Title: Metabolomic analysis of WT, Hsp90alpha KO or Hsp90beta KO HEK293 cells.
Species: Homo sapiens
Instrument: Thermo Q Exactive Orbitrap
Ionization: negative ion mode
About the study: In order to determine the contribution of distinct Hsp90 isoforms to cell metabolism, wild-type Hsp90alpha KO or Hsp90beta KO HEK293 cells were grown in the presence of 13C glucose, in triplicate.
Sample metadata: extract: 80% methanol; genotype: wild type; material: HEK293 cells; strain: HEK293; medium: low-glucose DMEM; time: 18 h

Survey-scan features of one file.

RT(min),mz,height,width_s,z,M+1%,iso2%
15.12,404.054,4.4e4,58,-,-,-
15.14,205.035,9.8e4,14,-,-,-
15.14,414.858,4.0e4,25,-,-,-
15.14,323.146,2.9e4,15,-,-,-
15.16,412.882,1.1e5,30,-,-,-
15.16,139.051,7.2e4,312,-,-,-
15.16,145.092,5.7e4,11,-,-,-
15.16,134.943,4.4e4,57,-,-,-
15.16,169.098,3.4e4,128,-,-,-
15.18,154.928,2.0e5,121,-,-,-
15.18,372.009,3.2e4,18,-,-,-
15.20,385.016,9.1e4,21,-,-,-
15.20,156.925,6.8e4,117,-,-,-
15.22,314.905,3.0e5,33,-,-,-
15.22,227.101,2.2e5,20,-,-,-
15.22,542.046,4.9e4,15,-,-,-
15.22,114.003,4.4e4,275,-,-,-
15.22,185.090,4.3e4,9,-,-,-
15.22,169.051,4.1e4,182,-,-,-
15.22,456.846,3.6e4,23,-,-,-
15.22,436.840,3.3e4,18,-,-,-
15.22,532.841,3.2e4,20,-,-,-
15.22,323.016,3.1e4,13,-,-,-
15.24,336.887,1.5e5,29,-,-,-
15.24,347.060,8.9e4,19,-,-,-
15.24,434.864,7.6e4,24,-,-,-
15.24,444.069,7.2e4,15,-,-,-
15.24,203.057,7.2e4,28,-,-,-
15.24,370.021,4.6e4,16,-,-,-
15.26,402.056,3.2e5,14,1,10,-
15.26,286.068,9.0e4,14,-,-,-
15.26,156.912,6.3e4,22,-,-,-
15.26,326.061,6.0e4,13,-,-,-
15.26,146.095,5.9e4,19,-,-,-
15.26,145.093,4.9e4,23,-,-,-
15.26,119.039,4.9e4,14,-,-,-
15.26,424.038,4.6e4,13,-,-,-
15.26,520.064,3.6e4,10,-,-,-
15.28,243.075,9.9e4,19,-,-,-
15.28,138.025,3.0e4,11,-,-,-
15.28,328.058,2.9e4,43,-,-,-
15.30,258.052,3.6e4,64,-,-,-
15.33,143.021,3.0e4,28,-,-,-
15.35,274.887,5.2e4,33,-,-,-
15.35,149.036,3.0e4,32,-,-,-
15.37,386.033,6.2e4,13,-,-,-
15.37,206.057,4.2e4,261,-,-,-
15.39,267.962,1.1e5,78,-,-,-
15.39,522.987,8.5e4,19,-,-,-
15.39,271.473,7.5e4,23,-,-,-
15.39,303.992,4.5e4,25,-,-,-
15.39,140.024,4.2e4,223,-,-,-
15.39,273.981,4.2e4,24,-,-,-
15.39,445.027,3.4e4,28,-,-,-
15.39,90.011,3.3e4,134,-,-,-
15.39,183.066,3.3e4,87,-,-,-
15.41,543.966,7.6e4,18,-,-,-
15.41,279.022,2.9e4,15,-,-,-
15.43,525.997,6.8e4,18,-,-,-
15.43,641.949,5.8e4,15,-,-,-
15.43,119.039,4.4e4,11,-,-,-
15.43,148.040,3.2e4,161,-,-,-
15.45,527.000,3.3e5,19,1,20,-
15.45,442.017,1.7e5,21,1,16,23
15.45,524.994,1.2e5,19,-,-,-
15.45,447.034,1.2e5,23,-,-,-
15.45,523.990,1.1e5,20,-,-,-
15.45,301.483,7.0e4,19,-,-,-
15.45,264.952,6.1e4,77,-,-,-
15.45,305.045,5.6e4,20,-,-,-
15.45,119.031,4.2e4,8,-,-,-
15.45,168.043,3.9e4,71,-,-,-
15.45,646.965,3.2e4,11,-,-,-
15.45,128.030,3.0e4,74,-,-,-
15.47,119.030,5.3e4,67,-,-,-
15.47,603.976,3.2e4,11,-,-,-
15.49,548.982,4.8e4,19,-,-,-
15.49,619.965,3.6e4,16,-,-,-
15.52,183.041,3.1e4,43,-,-,-
15.52,195.041,3.0e4,82,-,-,-
15.54,108.046,3.3e4,169,-,-,-
15.54,696.103,2.9e4,8,-,-,-
15.56,119.039,4.0e4,9,-,-,-
15.56,240.871,3.6e4,24,-,-,-
15.58,117.056,1.7e5,312,-,-,-
15.58,482.039,5.0e4,13,-,-,-
15.58,159.965,3.7e4,85,-,-,-
15.60,131.083,3.7e5,22,-,-,-
15.60,162.893,4.4e4,19,-,-,-
15.60,404.131,4.0e4,16,-,-,-
15.60,272.085,3.2e4,20,-,-,-
15.60,351.022,3.0e4,9,-,-,-
15.62,209.081,1.4e5,19,-,-,-
15.62,174.102,9.0e4,23,-,-,-
15.62,369.198,7.3e4,15,-,-,-
15.62,211.078,5.1e4,22,-,-,-
15.62,156.078,4.8e4,20,-,-,-
15.62,467.175,4.2e4,11,-,-,-
15.62,233.060,3.4e4,24,-,-,-
15.62,155.108,3.0e4,163,-,-,-
